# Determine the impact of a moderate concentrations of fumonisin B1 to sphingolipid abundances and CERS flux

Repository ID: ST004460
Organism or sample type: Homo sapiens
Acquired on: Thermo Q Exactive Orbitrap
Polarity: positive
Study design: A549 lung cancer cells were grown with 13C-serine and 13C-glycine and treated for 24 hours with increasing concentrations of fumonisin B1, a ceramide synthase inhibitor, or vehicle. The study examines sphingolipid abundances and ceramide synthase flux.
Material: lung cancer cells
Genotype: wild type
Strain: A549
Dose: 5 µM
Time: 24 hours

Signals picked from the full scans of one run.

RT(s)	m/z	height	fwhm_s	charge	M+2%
618	388.357	1.6e5	4	-	-
618	519.514	1.6e5	6	1	-
619	640.413	4.1e5	5	1	13
619	666.619	3.7e5	59	-	-
619	645.369	3.6e5	4	1	-
619	719.570	3.2e5	6	1	20
619	582.546	2.6e5	7	1	-
619	587.502	2.2e5	8	1	-
620	661.528	3.7e5	5	1	-
620	567.324	1.9e5	5	1	-
620	774.565	2.0e5	7	1	-
620	756.311	1.9e5	6	1	-
621	853.482	2.1e5	4	1	-
621	831.500	5.8e5	6	1	-
621	826.545	4.6e5	6	1	17
622	817.500	3.5e5	5	1	-
622	812.544	3.1e5	6	1	-
622	905.516	3.1e5	6	-	-
622	809.518	2.7e5	7	1	-
622	795.518	2.6e5	5	1	-
622	554.342	1.8e5	4	1	-
622	573.488	1.6e5	13	-	-
622	777.507	2.5e5	5	1	-
622	862.560	2.3e5	12	1	30
622	691.538	1.7e5	5	1	-
623	758.287	7.8e5	5	1	-
623	793.324	1.7e5	4	-	-
623	798.279	1.5e5	4	-	-
623	797.437	9.1e5	5	2	-
623	786.446	7.4e5	5	2	-
623	852.527	2.2e5	5	-	-
623	760.492	2.0e5	9	-	-
623	875.665	1.6e5	4	-	-
624	1571.887	7.4e5	5	1	47
624	1184.772	5.8e5	5	1	26
624	777.441	4.8e5	5	2	-
624	1549.903	3.7e5	4	1	38
624	366.140	3.3e5	5	-	-
624	551.559	3.2e5	5	1	-
624	1166.762	2.7e5	5	1	27
624	694.429	2.3e5	4	2	-
624	760.558	1.8e5	5	1	-
624	794.430	1.4e5	5	2	-
624	339.289	4.5e5	11	1	-
624	1566.932	3.9e5	5	1	38
624	783.969	2.8e5	4	2	-
624	713.612	2.2e5	5	1	-
624	766.450	2.0e5	4	2	-
624	659.559	1.4e5	18	1	-
625	735.501	3.0e5	9	1	-
625	808.428	3.0e5	5	2	-
625	756.479	1.4e5	9	-	-
625	737.507	1.7e6	9	1	-
625	463.378	1.5e5	6	-	-
625	1258.809	1.5e5	6	-	-
626	492.327	2.3e5	4	-	-
626	750.565	7.1e5	5	1	11
626	874.275	6.1e5	14	1	-
626	791.308	4.3e5	5	1	-
626	734.497	4.2e5	10	-	-
627	759.489	5.3e5	9	-	-
627	680.523	2.2e5	5	1	-
627	530.376	1.5e5	5	-	-
627	781.471	2.0e5	8	1	-
628	879.497	4.4e5	6	1	-
628	636.496	3.0e5	6	1	-
628	547.509	2.3e5	7	1	-
628	739.513	1.8e5	10	-	-
628	852.560	1.7e6	8	1	14
628	857.516	1.5e6	8	1	11
628	1393.889	4.4e5	5	1	31
628	719.430	2.0e5	4	2	-
629	835.534	8.7e5	8	1	-
629	850.252	7.6e5	5	1	58
629	1415.871	4.8e5	5	1	40
629	1410.916	4.3e5	5	1	35
629	865.497	4.2e5	9	1	-
629	445.368	2.5e5	5	-	-
629	838.560	1.6e6	10	1	14
629	843.515	1.3e6	11	1	13
629	803.523	1.1e6	6	1	11
629	821.533	7.8e5	6	1	17
629	786.511	2.5e5	8	-	-
629	497.382	1.6e5	55	-	-
629	927.498	1.6e5	6	1	-
629	760.302	1.5e5	40	-	-
630	900.560	9.2e5	4	1	-
630	905.516	5.4e5	5	1	-
630	883.535	3.2e5	3	1	-
630	1406.813	2.3e5	4	1	46
630	1401.859	1.9e5	5	1	48
630	342.337	1.6e5	5	-	-
631	488.395	2.9e5	5	1	-
631	1384.832	2.4e5	4	1	58
631	710.512	2.2e5	5	-	-
631	786.573	1.5e5	4	-	-
631	623.504	1.2e6	5	1	10
631	369.352	3.7e5	85	-	-
631	687.544	3.5e5	7	1	-
632	756.311	2.2e5	6	-	-
